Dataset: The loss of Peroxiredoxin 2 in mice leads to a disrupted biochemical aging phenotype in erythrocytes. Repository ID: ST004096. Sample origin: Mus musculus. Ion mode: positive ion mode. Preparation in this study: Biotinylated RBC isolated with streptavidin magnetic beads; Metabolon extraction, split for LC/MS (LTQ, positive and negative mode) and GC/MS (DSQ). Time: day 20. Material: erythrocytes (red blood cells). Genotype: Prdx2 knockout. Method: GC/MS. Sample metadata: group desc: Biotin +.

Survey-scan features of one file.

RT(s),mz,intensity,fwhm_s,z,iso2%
1009,328.0,5.9e4,2,-,-
1009,252.7,5.7e4,1,-,-
1009,417.3,6.6e4,1,1,-
1009,221.2,1.8e5,10,-,-
1009,145.3,6.0e4,2,-,-
1010,266.5,6.0e4,1,-,-
1010,204.1,6.9e4,3,-,-
1010,77.1,6.8e4,3,-,-
1010,328.1,5.7e4,2,-,-
1011,429.7,8.9e4,1,-,-
1011,146.3,8.6e4,2,-,-
1011,71.9,8.6e4,1,-,-
1011,329.1,7.6e4,1,-,-
1011,356.2,7.4e4,2,-,-
1011,116.9,6.6e4,4,-,-
1012,204.6,9.7e4,2,-,-
1012,279.3,6.6e4,1,-,-
1012,134.1,6.5e4,3,-,-
1012,324.6,6.3e4,1,-,-
1012,119.0,8.4e4,4,-,-
1012,325.0,1.6e5,10,-,-
1012,163.0,5.7e4,8,-,-
1012,162.3,6.0e4,3,-,-
1013,279.0,7.5e4,1,-,-
1013,428.8,8.2e4,2,-,-
1013,203.6,6.3e4,2,-,-
1013,399.2,6.1e4,2,-,-
1013,279.7,8.3e4,2,-,-
1014,223.1,6.3e4,1,-,-
1014,205.8,2.1e5,3,-,-
1014,280.3,1.1e5,3,-,-
1015,329.1,5.8e4,1,-,-
1015,146.0,9.0e4,2,-,-
1015,325.5,6.1e4,2,-,-
1015,203.9,9.1e4,2,-,-
1015,203.0,7.5e4,2,-,-
1015,132.7,1.4e5,2,-,-
1015,96.9,9.7e4,1,-,-
1015,133.3,9.3e4,3,-,-
1015,249.0,8.4e4,3,-,-
1016,326.1,6.3e4,4,-,-
1016,131.1,7.5e4,4,-,-
1016,135.1,7.5e4,5,-,-
1016,266.1,7.2e4,4,-,-
1016,324.1,7.0e4,2,-,-
1016,415.0,9.2e4,5,-,-
1016,328.1,8.6e4,2,-,-
1016,222.2,7.1e4,3,-,-
1017,205.4,1.9e5,7,-,-
1017,190.2,7.6e4,4,-,-
1017,176.2,6.2e4,2,-,-
1017,276.7,5.9e4,1,-,-
1017,429.1,1.5e5,5,-,-
1017,177.1,1.0e5,5,-,-
1017,195.2,5.8e4,2,-,-
1018,269.1,5.8e4,3,-,-
1018,222.6,6.5e4,2,-,-
1018,145.2,6.4e4,3,-,-
1018,119.0,9.2e4,1,-,-
1018,77.2,6.0e4,3,-,-
1019,355.4,1.0e5,1,-,-
1019,132.2,6.0e4,8,-,-
1019,400.2,5.8e4,1,-,-
1019,103.1,5.7e4,3,-,-
1019,327.0,2.0e5,1,-,-
1019,264.7,6.3e4,2,-,-
1019,203.2,6.1e4,2,-,-
1019,190.7,1.5e5,2,-,-
1019,339.8,6.1e4,2,-,-
1019,280.4,1.2e5,4,-,-
1019,148.7,7.9e4,1,-,-
1019,71.4,7.7e4,3,-,-
1020,204.2,8.0e4,2,-,-
1020,324.4,5.7e4,2,-,-
1020,72.4,2.1e5,5,-,-
1020,355.0,1.3e5,7,-,-
1020,205.0,1.2e5,2,-,-
1020,149.2,7.4e4,2,-,-
1020,357.2,6.8e4,2,-,-
1020,265.1,1.6e5,3,-,-
1020,326.1,8.9e4,2,-,-
1021,72.0,1.5e5,1,-,-
1021,204.6,8.1e4,1,-,-
1021,295.3,5.8e4,1,-,-
1022,95.5,9.0e4,2,-,-
1022,248.9,8.8e4,2,-,-
1022,249.1,7.5e4,4,-,-
1022,78.1,5.8e4,2,-,-
1022,74.5,1.4e5,2,-,-
1022,283.1,1.8e5,5,1,14
1022,96.9,8.0e4,1,-,-
1023,77.1,6.0e4,4,-,-
1023,103.1,5.8e4,4,-,-
1023,148.1,1.2e5,5,-,-
1023,251.0,8.0e4,4,-,-
1023,162.7,7.4e4,2,-,-
1023,220.7,7.2e4,2,-,-
1023,341.8,1.2e5,1,-,-
1023,338.9,7.8e4,2,-,-
1023,279.5,6.4e4,4,-,-
1024,130.8,5.8e4,4,-,-
1024,190.5,1.1e5,2,-,-
1024,284.1,6.4e4,1,-,-
1024,96.1,2.0e5,6,-,-
1024,134.9,7.3e4,4,-,-
1025,102.7,1.1e5,1,-,-
1025,268.1,8.1e4,2,-,-
1025,95.5,1.8e5,1,-,-
1025,343.1,1.3e5,3,-,-
1025,204.7,1.2e5,2,-,-
1025,116.9,8.0e4,2,-,-
1025,87.3,7.5e4,1,-,-
1025,339.9,7.2e4,2,-,-
1025,145.0,5.7e4,2,-,-
1026,146.6,1.4e5,2,-,-
1026,340.3,7.9e4,5,-,-
1026,131.2,8.7e4,1,-,-
1026,205.3,1.4e5,5,-,-
1026,430.2,8.4e4,4,-,-
1026,429.6,7.3e4,1,-,-
1026,146.0,7.2e4,2,-,-
1026,119.1,8.7e4,4,-,-
1027,354.9,1.1e5,2,-,-
1027,204.3,6.5e4,1,-,-
1027,269.0,6.1e4,3,-,-
1027,401.2,6.3e4,1,-,-
1027,96.9,7.9e4,2,-,-
1027,71.1,7.2e4,1,-,-
1027,325.4,5.7e4,1,-,-
1028,132.2,6.0e4,4,-,-
1028,197.2,6.0e4,1,-,-
1028,327.0,1.4e5,5,-,-
1028,339.8,5.7e4,2,-,-
1028,264.8,6.7e4,2,-,-
1028,195.2,5.9e4,2,-,-
1028,145.1,6.2e4,1,-,-
1029,249.0,7.3e4,3,-,-
1029,223.1,6.5e4,2,-,-
1029,190.3,1.2e5,1,-,-
1029,204.3,7.5e4,2,-,-
1030,131.0,1.1e5,3,-,-
1030,188.9,6.2e4,1,-,-
1031,205.9,2.5e5,2,-,-
1031,132.8,1.5e5,2,-,-
1031,340.2,1.0e5,3,-,-
1031,430.2,9.0e4,2,-,-
1032,248.6,7.4e4,1,-,-
1032,204.8,9.8e4,1,-,-
1032,326.1,6.4e4,2,-,-
1032,280.0,7.5e4,5,-,-
1033,355.1,1.9e5,5,-,-
1033,250.0,5.8e4,2,-,-
1033,268.2,6.5e4,2,-,-
1033,77.1,8.1e4,1,-,-
1033,253.1,5.9e4,4,-,-
1033,134.2,1.1e5,2,-,-
1033,59.1,7.7e4,2,-,-
1033,503.2,6.4e4,2,1,-
1034,328.0,8.6e4,4,-,-
1034,148.1,1.1e5,3,-,-
1034,78.1,7.2e4,3,-,-
1034,133.2,1.7e5,3,-,-
1034,326.2,8.4e4,3,-,-
1035,327.2,1.4e5,1,-,-
1035,96.8,6.3e4,2,-,-
1035,194.1,5.8e4,2,-,-
1035,430.2,9.7e4,2,-,-
1035,146.0,8.5e4,2,-,-
1035,103.1,5.8e4,3,-,-
1035,219.1,6.5e4,2,-,-
1035,267.1,1.6e5,4,1,-
1035,195.0,6.3e4,3,-,-
1036,328.1,7.3e4,1,-,-
1036,220.5,7.8e4,2,-,-
1036,415.3,7.0e4,4,-,-
1036,416.2,6.3e4,2,-,-
1036,146.3,1.2e5,1,-,-
1036,265.6,6.9e4,2,-,-
1036,163.0,6.5e4,4,-,-
1037,145.2,7.2e4,6,-,-
1037,219.1,5.7e4,1,-,-
1037,75.1,2.2e5,12,-,-
1037,342.1,1.7e5,3,-,-
1037,77.1,6.8e4,2,-,-
1037,266.4,7.1e4,2,-,-
1037,356.0,7.6e4,2,-,-
1037,269.2,6.7e4,1,-,-
1038,146.6,1.6e5,1,-,-
1038,205.2,1.3e5,5,-,-
1038,339.5,6.8e4,3,-,-
1039,96.1,2.4e5,3,-,-
1039,268.1,5.8e4,2,-,-
1039,177.1,1.2e5,1,-,-
1039,415.3,7.3e4,1,-,-
1040,428.6,6.6e4,3,-,-
1040,430.1,8.2e4,3,-,-
1040,179.2,5.8e4,2,-,-
1040,97.2,7.8e4,3,-,-
1040,340.3,7.6e4,5,-,-
1041,295.3,6.1e4,3,1,-
1041,165.0,5.9e4,4,-,-
1041,132.4,7.3e4,2,-,-
1041,265.3,8.7e4,2,-,-
1041,78.2,6.7e4,1,-,-
1042,71.9,6.2e4,2,-,-
1042,119.1,1.0e5,6,-,-
1042,324.5,7.9e4,2,-,-
1042,131.1,7.3e4,3,-,-
1042,295.2,6.1e4,1,-,-
1043,429.1,1.7e5,8,-,-
1043,148.1,1.1e5,7,-,-
1043,279.2,7.7e4,1,-,-
1043,312.2,6.3e4,2,-,-
1043,210.0,8.8e4,2,-,-
1043,134.2,6.2e4,2,-,-
1043,221.1,1.7e5,5,-,-
1043,311.2,1.4e5,3,-,-
1043,95.6,1.2e5,3,-,-
1043,401.0,6.9e4,5,1,-
1043,177.1,9.3e4,4,-,-
1043,222.3,7.2e4,3,-,-
1044,190.2,6.5e4,4,-,-
1044,354.7,8.6e4,1,-,-
1044,117.1,6.5e4,3,-,-
1044,95.2,5.7e4,2,-,-
1044,77.0,5.7e4,3,-,-
1044,265.0,1.4e5,4,-,-
1044,280.0,1.3e5,2,-,-
1044,204.6,7.5e4,2,-,-
1045,326.1,8.0e4,6,-,-
1045,194.0,6.9e4,3,-,-
1045,342.1,1.7e5,5,-,-
1045,415.1,7.6e4,3,-,-
1045,278.1,6.0e4,2,-,-
1045,190.7,1.5e5,1,-,-
1045,340.2,8.2e4,2,-,-
1046,253.1,5.8e4,4,1,-
1046,146.5,1.3e5,2,-,-
1046,284.2,6.1e4,5,-,-
1046,145.7,6.7e4,3,-,-
1046,204.0,6.6e4,3,-,-
1046,399.2,5.9e4,1,-,-
1046,103.0,5.8e4,2,-,-
1047,205.4,1.0e5,2,-,-
1047,324.4,9.5e4,2,-,-
1047,205.9,1.8e5,2,-,-
1047,357.1,5.7e4,3,-,-
1047,55.1,7.2e4,7,-,-
1047,149.2,6.7e4,1,-,-
1047,431.2,6.5e4,3,-,-
1047,295.2,6.0e4,4,-,-
1048,343.0,1.3e5,8,-,-
1048,190.4,9.0e4,2,-,-
1048,280.2,1.1e5,1,-,-
1049,115.0,6.7e4,5,-,-
1049,96.9,7.0e4,2,-,-
1049,205.6,1.1e5,1,-,-
1049,219.1,5.8e4,3,-,-
1049,220.7,8.3e4,2,-,-
1050,149.1,1.1e5,2,-,-
1050,163.0,6.3e4,2,-,-
1050,428.8,9.9e4,2,-,-
1050,193.4,9.8e4,2,-,-
1050,116.9,6.5e4,2,-,-
1050,327.4,8.1e4,1,-,-
1050,135.1,1.0e5,1,-,-
1050,132.4,7.8e4,1,-,-
1050,197.2,6.7e4,2,1,-
1051,280.2,9.0e4,3,-,-
1051,326.1,6.8e4,6,-,-
1051,278.7,6.7e4,2,-,-
1051,118.9,6.4e4,2,-,-
1051,416.2,6.1e4,2,-,-
1051,265.1,1.4e5,6,-,-
1052,192.2,1.3e5,8,-,-
1052,325.5,6.0e4,2,-,-
1052,146.2,1.1e5,3,-,-
1052,279.4,6.5e4,4,-,-
1052,129.1,5.9e4,1,-,-
1052,189.9,5.9e4,1,-,-
1052,430.1,7.4e4,2,-,-
1053,165.1,6.0e4,1,-,-
1053,95.4,7.8e4,2,-,-
1053,210.1,7.2e4,3,-,-
1053,134.3,6.1e4,3,-,-
1054,145.5,7.3e4,4,-,-
1054,195.1,6.2e4,5,-,-
1054,131.3,6.0e4,2,-,-
1054,340.5,1.5e5,2,-,-
1054,356.1,1.1e5,1,-,-
1054,279.9,6.3e4,3,-,-
1054,251.1,7.1e4,4,-,-
1054,250.1,6.2e4,2,-,-
1054,269.2,6.3e4,5,-,-
1055,132.5,1.2e5,2,-,-
1055,415.1,7.3e4,7,-,-
1055,357.2,6.6e4,6,-,-
1055,59.1,6.5e4,6,-,-
1055,431.1,6.0e4,2,-,-
1055,249.1,9.0e4,5,-,-
1056,327.0,2.0e5,5,1,-
1056,205.0,1.2e5,10,-,-
1056,148.1,1.2e5,4,-,-
1056,95.3,6.3e4,3,-,-
1056,250.9,5.9e4,4,-,-
1056,344.2,5.8e4,1,-,-
1056,131.0,5.8e4,5,-,-
1056,267.1,1.9e5,6,1,-
1056,204.2,8.0e4,2,-,-
1056,194.0,6.7e4,4,-,-
1056,190.4,8.4e4,1,-,-
1057,197.3,6.3e4,2,-,-
1057,280.4,1.5e5,6,-,-
1057,326.1,8.9e4,2,-,-
1057,431.1,6.2e4,4,-,-
1057,163.1,6.1e4,3,-,-
1057,72.2,1.5e5,3,-,-
1057,97.1,6.8e4,2,-,-
1058,204.5,6.7e4,1,-,-
1058,177.1,9.5e4,4,-,-
1058,78.1,8.0e4,3,-,-
1058,324.4,7.1e4,1,-,-
1058,428.8,6.2e4,1,-,-
1058,339.4,6.0e4,4,-,-
1058,81.2,6.4e4,3,-,-
1059,251.2,6.7e4,2,-,-
1059,189.2,7.7e4,1,-,-
1059,133.4,5.8e4,2,-,-
1059,94.8,5.8e4,4,-,-
1059,326.6,6.4e4,2,-,-
1059,119.0,7.3e4,3,-,-
1059,327.3,6.6e4,2,-,-
1060,268.1,6.7e4,1,-,-
1060,95.8,1.6e5,2,-,-
1061,431.3,7.6e4,1,-,-
1061,295.1,5.9e4,2,-,-
1061,149.1,8.7e4,2,-,-
1061,249.3,8.4e4,4,-,-
1061,132.3,7.5e4,2,-,-
1062,340.1,9.3e4,3,-,-
1062,219.2,6.3e4,2,-,-
1062,197.2,6.1e4,2,-,-
1062,340.6,1.2e5,3,-,-
1062,222.2,6.6e4,2,-,-
1062,343.9,6.0e4,2,-,-
1062,149.4,5.8e4,2,-,-
1062,190.4,8.3e4,1,-,-
1062,328.1,7.0e4,1,-,-
1063,416.2,5.8e4,2,-,-
1063,431.2,1.2e5,1,-,-
1063,268.1,6.9e4,2,-,-
1063,280.1,1.2e5,2,-,-
1063,77.1,8.4e4,2,-,-
1063,96.9,8.1e4,7,-,-
1064,118.8,6.5e4,2,-,-
1064,401.1,7.6e4,3,-,-
1064,129.0,5.7e4,2,-,-
1065,251.1,7.7e4,2,-,-
1065,55.2,6.2e4,2,-,-
1065,146.6,1.6e5,2,-,-
1065,328.0,7.4e4,2,-,-
1065,59.1,7.4e4,6,1,-
1065,103.0,7.1e4,2,-,-
1065,399.1,6.3e4,2,-,-
1065,210.2,6.3e4,5,-,-
1066,415.2,9.8e4,3,-,-
1066,149.2,7.8e4,1,-,-
1066,116.9,5.9e4,2,-,-
1066,163.0,7.4e4,1,-,-
1066,343.0,1.5e5,2,-,-
1066,131.0,6.8e4,4,-,-
1067,279.6,8.9e4,2,-,-
1067,179.1,5.8e4,2,-,-
1067,280.6,2.0e5,3,-,-
1067,356.2,9.7e4,1,-,-
1067,326.0,8.5e4,3,-,-
1067,145.9,5.9e4,1,-,-
1067,355.1,1.3e5,6,-,-
1067,134.0,8.3e4,2,-,-
1067,279.1,6.8e4,2,-,-
1068,135.0,8.8e4,6,-,-
1068,176.8,7.8e4,1,-,-
1068,78.0,7.3e4,3,-,-
1069,340.6,1.4e5,3,-,-
1069,355.4,1.1e5,1,-,-
1069,131.4,6.6e4,1,-,-
1069,326.4,1.0e5,3,-,-
1069,96.8,7.3e4,2,-,-
1069,135.1,6.9e4,2,-,-
1069,190.3,7.3e4,4,-,-
1070,146.6,1.2e5,1,-,-
1070,416.2,8.4e4,1,-,-
1070,280.0,8.0e4,1,-,-
1070,93.0,6.5e4,1,-,-
1070,279.6,8.1e4,3,-,-
1071,71.6,7.0e4,3,-,-
1071,343.1,1.1e5,4,1,-
1071,354.7,6.2e4,2,-,-
1071,81.2,6.6e4,1,-,-
1071,295.2,6.1e4,2,-,-
